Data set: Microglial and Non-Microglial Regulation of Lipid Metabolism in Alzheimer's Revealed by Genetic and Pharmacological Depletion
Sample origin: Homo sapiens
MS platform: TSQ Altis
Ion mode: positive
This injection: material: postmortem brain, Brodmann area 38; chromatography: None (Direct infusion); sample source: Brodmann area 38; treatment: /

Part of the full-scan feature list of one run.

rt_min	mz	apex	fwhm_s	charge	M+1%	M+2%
5.21	920.7	2.5e5	274	-	-	-
5.21	939.8	2.1e5	265	-	-	-
5.21	610.1	2.1e5	10	-	-	-
5.21	894.9	2.0e5	10	-	-	-
5.21	983.0	2.0e5	25	-	-	-
5.21	988.5	2.0e5	6	-	-	-
5.21	900.1	2.0e5	9	-	-	-
5.21	958.4	1.7e5	8	-	-	-
5.22	666.3	2.4e5	6	-	-	-
5.22	927.1	2.3e5	285	-	-	-
5.24	690.6	2.6e5	295	-	-	-
5.24	662.7	2.5e5	6	-	-	-
5.24	953.6	2.4e5	301	-	-	-
5.24	979.5	2.3e5	303	-	-	-
5.24	873.7	2.1e5	12	-	-	-
5.24	627.7	1.9e5	11	-	-	-
5.25	895.5	2.4e5	16	-	-	-
5.25	879.7	2.4e5	17	-	-	-
5.25	955.9	2.2e5	28	-	-	-
5.25	927.3	2.1e5	11	-	-	-
5.25	919.1	2.1e5	16	-	-	-
5.25	907.4	1.9e5	8	-	-	-
5.26	619.6	2.5e5	285	-	-	-
5.26	892.3	2.5e5	23	-	-	-
5.26	878.3	2.5e5	15	-	-	-
5.26	608.5	2.4e5	18	-	-	-
5.26	923.8	2.2e5	21	-	-	-
5.28	859.0	2.4e5	19	-	-	-
5.28	951.7	2.3e5	273	-	-	-
5.28	870.2	2.1e5	14	-	-	-
5.28	995.0	1.8e5	16	-	-	-
5.29	715.9	2.5e5	5	-	-	-
5.29	648.6	2.3e5	10	-	-	-
5.30	952.6	2.5e5	278	-	-	-
5.30	967.8	2.3e5	34	-	-	-
5.30	656.9	2.2e5	6	-	-	-
5.30	907.6	2.1e5	5	-	-	-
5.30	895.9	2.0e5	6	-	-	-
5.32	649.5	2.6e5	21	-	-	-
5.32	883.2	2.3e5	10	-	-	-
5.32	919.4	2.3e5	36	-	-	-
5.32	954.2	2.1e5	12	-	-	-
5.32	889.1	2.1e5	11	-	-	-
5.33	628.1	2.6e5	21	-	-	-
5.33	720.3	2.5e5	12	-	-	-
5.33	957.1	2.4e5	32	-	-	-
5.33	925.5	2.4e5	7	-	-	-
5.33	965.2	2.4e5	22	-	-	-
5.33	856.1	2.4e5	9	-	-	-
5.33	624.7	1.8e5	11	-	-	-
5.33	845.2	1.4e5	6	-	-	-
5.34	858.1	2.6e5	17	-	-	-
5.34	887.4	2.5e5	13	-	-	-
5.34	632.0	2.5e5	19	-	-	-
5.34	919.9	2.1e5	26	1	88	-
5.36	897.4	2.6e5	14	-	-	-
5.36	992.8	2.4e5	23	-	-	-
5.36	952.2	2.3e5	13	-	-	-
5.37	916.8	2.6e5	6	-	-	-
5.37	727.9	2.3e5	6	-	-	-
5.37	998.8	2.1e5	13	-	-	-
5.37	995.5	2.0e5	17	-	-	-
5.37	895.2	2.0e5	5	-	-	-
5.37	954.8	1.8e5	11	-	-	-
5.38	908.0	2.5e5	21	-	-	-
5.40	960.2	2.5e5	46	-	-	-
5.40	907.2	1.6e5	3	-	-	-
5.41	997.1	2.3e5	42	-	-	-
5.41	990.8	2.2e5	16	-	-	-
5.41	715.2	2.2e5	5	-	-	-
5.42	903.7	2.6e5	43	-	-	-
5.42	678.0	2.5e5	12	-	-	-
5.42	613.8	2.4e5	19	-	-	-
5.42	928.5	2.4e5	10	-	-	-
5.42	991.4	2.4e5	12	-	-	-
5.42	905.0	2.3e5	29	-	-	-
5.44	632.2	2.5e5	6	-	-	-
5.44	926.6	2.5e5	15	-	-	-
5.45	746.2	2.6e5	9	-	-	-
5.45	907.6	2.3e5	18	-	-	-
5.45	944.3	2.2e5	9	-	-	-
5.45	941.2	2.2e5	18	-	-	-
5.45	894.0	2.1e5	8	-	-	-
5.45	977.8	2.0e5	274	-	-	-
5.45	982.3	2.0e5	32	-	-	-
5.45	987.1	1.9e5	14	-	-	-
5.46	655.8	2.5e5	29	-	-	-
5.46	633.0	2.3e5	8	-	-	-
5.46	925.9	2.2e5	9	-	-	-
5.46	955.6	2.2e5	9	-	-	-
5.46	993.2	2.1e5	8	-	-	-
5.48	987.4	2.5e5	305	-	-	-
5.48	965.6	2.4e5	14	-	-	-
5.48	602.2	2.3e5	301	-	-	-
5.48	989.7	2.2e5	26	-	-	-
5.48	885.4	2.2e5	23	-	-	-
5.48	908.5	2.1e5	25	-	-	-
5.48	905.3	1.9e5	277	-	-	-
5.48	872.3	1.4e5	5	-	-	-
5.49	604.1	2.5e5	20	-	-	-
5.49	889.5	2.5e5	29	-	-	-
5.49	922.4	2.4e5	28	-	-	-
5.49	876.4	2.4e5	18	-	-	-
5.49	953.6	2.3e5	15	-	-	-
5.49	614.2	2.1e5	14	-	-	-
5.49	970.0	1.8e5	12	-	-	-
5.50	828.9	2.4e5	10	-	-	-
5.50	667.6	2.3e5	39	-	-	-
5.50	981.2	1.9e5	7	-	-	-
5.52	907.2	2.5e5	25	-	-	-
5.52	938.8	2.3e5	6	1	91	-
5.52	619.3	2.3e5	33	-	-	-
5.52	668.7	2.3e5	10	-	-	-
5.53	896.3	2.6e5	15	-	-	-
5.53	956.6	2.4e5	20	-	-	-
5.53	958.2	2.3e5	13	1	90	-
5.53	913.1	2.2e5	7	-	-	-
5.53	887.5	2.1e5	12	-	-	-
5.54	920.2	2.4e5	24	-	-	-
5.54	910.9	2.3e5	10	-	-	-
5.54	610.3	2.3e5	10	-	-	-
5.54	883.0	2.3e5	14	-	-	-
5.54	892.8	2.1e5	8	-	-	-
5.54	726.0	1.8e5	7	-	-	-
5.54	984.0	1.8e5	7	-	-	-
5.56	918.6	2.6e5	71	-	-	-
5.56	923.4	2.2e5	14	-	-	-
5.56	954.4	1.9e5	20	-	-	-
5.57	938.1	2.4e5	11	1	95	-
5.57	875.8	2.3e5	42	-	-	-
5.58	641.2	2.5e5	10	-	-	-
5.58	949.9	2.5e5	12	-	-	-
5.58	610.9	2.5e5	293	-	-	-
5.58	624.0	2.5e5	14	-	-	-
5.58	702.9	2.5e5	8	-	-	-
5.58	969.6	2.4e5	42	-	-	-
5.58	970.3	2.2e5	18	-	-	-
5.60	622.1	2.5e5	19	-	-	-
5.60	941.0	2.5e5	6	-	-	-
5.60	983.5	2.1e5	15	-	-	-
5.61	875.3	2.5e5	307	-	-	-
5.61	994.1	2.5e5	30	1	84	-
5.61	912.0	2.5e5	32	-	-	-
5.61	986.5	2.4e5	53	-	-	-
5.61	990.4	2.3e5	15	-	-	-
5.61	935.9	2.2e5	10	-	-	-
5.62	951.7	2.2e5	12	-	-	-
5.64	906.6	2.5e5	62	-	-	-
5.64	976.9	2.4e5	30	-	-	-
5.64	989.4	1.9e5	5	-	-	-
5.65	920.8	2.6e5	17	-	-	-
5.65	985.4	2.3e5	26	-	-	-
5.65	940.0	2.2e5	8	-	-	-
5.65	609.9	1.9e5	9	-	-	-
5.66	885.3	2.5e5	6	-	-	-
5.66	620.4	2.4e5	27	-	-	-
5.66	646.9	2.1e5	4	-	-	-
5.66	892.0	2.0e5	7	-	-	-
5.66	701.1	1.8e5	4	-	-	-
5.66	865.2	1.6e5	5	-	-	-
5.68	670.9	2.5e5	17	-	-	-
5.68	936.3	2.5e5	7	-	-	-
5.68	979.0	2.4e5	9	1	91	-
5.68	675.6	2.4e5	7	-	-	-
5.68	973.6	2.3e5	18	-	-	-
5.68	987.1	2.2e5	11	-	-	-
5.68	933.0	2.2e5	6	-	-	-
5.68	880.1	2.0e5	11	-	-	-
5.69	627.7	2.5e5	12	-	-	-
5.69	717.6	2.4e5	14	-	-	-
5.69	941.8	2.3e5	18	-	-	-
5.69	996.3	2.3e5	36	-	-	-
5.69	977.3	2.3e5	7	-	-	-
5.69	925.6	2.3e5	14	-	-	-
5.69	934.5	2.2e5	6	-	-	-
5.70	751.1	2.5e5	8	-	-	-
5.70	895.0	2.3e5	12	-	-	-
5.70	953.3	2.1e5	15	-	-	-
5.70	995.8	2.0e5	24	-	-	-
5.72	626.8	2.5e5	18	-	-	-
5.72	690.2	2.5e5	33	-	-	-
5.72	975.9	2.2e5	8	-	-	-
5.72	632.8	2.1e5	5	-	-	-
5.73	909.7	2.6e5	6	-	-	-
5.73	729.8	2.5e5	9	-	-	-
5.73	923.8	2.3e5	19	-	-	-
5.73	845.3	1.9e5	5	-	-	-
5.74	676.1	2.6e5	8	-	-	-
5.74	940.4	2.6e5	27	-	-	-
5.74	743.9	2.5e5	5	-	-	-
5.74	952.9	2.4e5	18	-	-	-
5.74	999.4	2.4e5	26	-	-	-
5.74	610.4	2.4e5	18	-	-	-
5.74	872.3	2.3e5	6	-	-	-
5.74	917.0	2.3e5	14	-	-	-
5.74	967.5	1.9e5	14	-	-	-
5.76	878.8	2.5e5	7	1	83	-
5.76	924.9	2.2e5	9	-	-	-
5.77	876.8	2.6e5	19	-	-	-
5.78	897.1	2.6e5	10	-	-	-
